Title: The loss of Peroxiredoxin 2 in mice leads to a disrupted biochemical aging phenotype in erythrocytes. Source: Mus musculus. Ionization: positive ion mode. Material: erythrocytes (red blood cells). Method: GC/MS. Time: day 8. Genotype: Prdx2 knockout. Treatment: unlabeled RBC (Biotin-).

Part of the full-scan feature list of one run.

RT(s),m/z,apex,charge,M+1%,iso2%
716,131.3,7.3e4,-,-,-
716,315.3,2.2e5,-,-,-
716,74.0,2.0e5,-,-,-
716,133.1,1.7e5,-,-,-
716,148.2,1.6e5,-,-,-
716,283.2,1.5e5,1,21,-
716,209.1,1.3e5,-,-,-
716,285.2,1.2e5,1,30,14
716,210.2,1.2e5,-,-,-
716,269.1,9.6e4,1,23,-
716,55.1,8.1e4,-,-,-
716,267.0,8.1e4,-,-,-
716,195.0,7.8e4,-,-,-
716,265.0,7.0e4,-,-,-
716,193.1,8.0e4,-,-,-
716,146.2,7.8e4,-,-,-
717,206.5,8.0e4,-,-,-
718,56.1,1.0e5,-,-,-
718,57.2,8.7e4,-,-,-
718,280.9,1.2e5,-,-,-
718,149.0,8.3e4,-,-,-
719,93.2,7.2e4,-,-,-
721,281.2,1.4e5,-,-,-
721,299.1,3.1e5,1,20,17
721,227.1,2.6e5,1,8,7
721,211.1,2.3e5,1,20,-
721,342.2,2.0e5,-,-,-
721,191.0,1.5e5,-,-,-
721,129.1,1.1e5,-,-,-
721,315.1,1.0e5,-,-,-
721,203.9,7.8e4,-,-,-
721,344.1,7.5e4,-,-,-
721,156.2,6.7e4,-,-,-
721,133.1,1.4e5,-,-,-
721,243.2,1.2e5,-,-,-
721,343.2,1.1e5,-,-,-
721,217.1,8.8e4,-,-,-
721,204.4,8.3e4,-,-,-
721,298.5,8.2e4,-,-,-
721,221.2,7.0e4,-,-,-
722,255.2,9.5e4,-,-,-
722,206.1,9.1e4,-,-,-
723,95.1,9.0e4,-,-,-
723,93.0,7.1e4,-,-,-
723,81.1,1.4e5,-,-,-
723,337.3,6.9e4,-,-,-
723,206.6,2.2e5,-,-,-
723,86.1,9.3e4,-,-,-
723,217.2,7.5e4,-,-,-
724,202.0,8.2e4,1,25,-
724,339.3,2.2e5,1,23,-
724,96.1,1.5e5,-,-,-
724,56.2,8.9e4,-,-,-
724,129.1,3.3e5,-,-,-
724,55.1,2.7e5,-,-,-
724,67.1,1.7e5,-,-,-
724,116.2,1.5e5,-,-,-
724,69.1,1.4e5,-,-,-
724,97.1,1.4e5,-,-,-
724,132.1,1.2e5,-,-,-
724,145.2,1.0e5,-,-,-
724,340.5,1.0e5,-,-,-
724,109.1,9.9e4,-,-,-
724,57.2,9.7e4,-,-,-
724,68.1,8.9e4,-,-,-
724,84.1,8.6e4,-,-,-
724,71.9,8.3e4,-,-,-
724,82.0,8.2e4,-,-,-
724,59.1,8.2e4,-,-,-
724,264.4,8.0e4,-,-,-
724,98.1,7.8e4,-,-,-
724,193.2,7.8e4,1,22,-
724,83.4,7.4e4,-,-,-
724,129.9,7.1e4,-,-,-
724,135.2,6.7e4,-,-,-
724,130.9,8.2e4,-,-,-
724,83.0,7.1e4,-,-,-
725,74.1,1.6e5,-,-,-
725,66.0,7.6e4,-,-,-
726,146.4,8.4e4,-,-,-
726,193.1,7.9e4,-,-,-
729,206.3,1.3e5,-,-,-
729,72.3,2.5e5,-,-,-
729,74.1,2.4e5,-,-,-
729,131.1,1.5e5,-,-,-
729,133.1,1.4e5,-,-,-
729,201.2,1.0e5,-,-,-
729,297.2,1.0e5,-,-,-
729,58.2,8.5e4,-,-,-
730,55.2,3.2e5,-,-,-
730,57.2,1.6e5,-,-,-
730,128.6,1.6e5,-,-,-
730,69.1,1.6e5,-,-,-
730,67.1,1.1e5,-,-,-
730,77.1,1.1e5,-,-,-
730,76.0,1.0e5,-,-,-
730,56.1,1.0e5,-,-,-
730,97.2,9.5e4,-,-,-
730,71.1,7.5e4,-,-,-
730,82.8,6.7e4,-,-,-
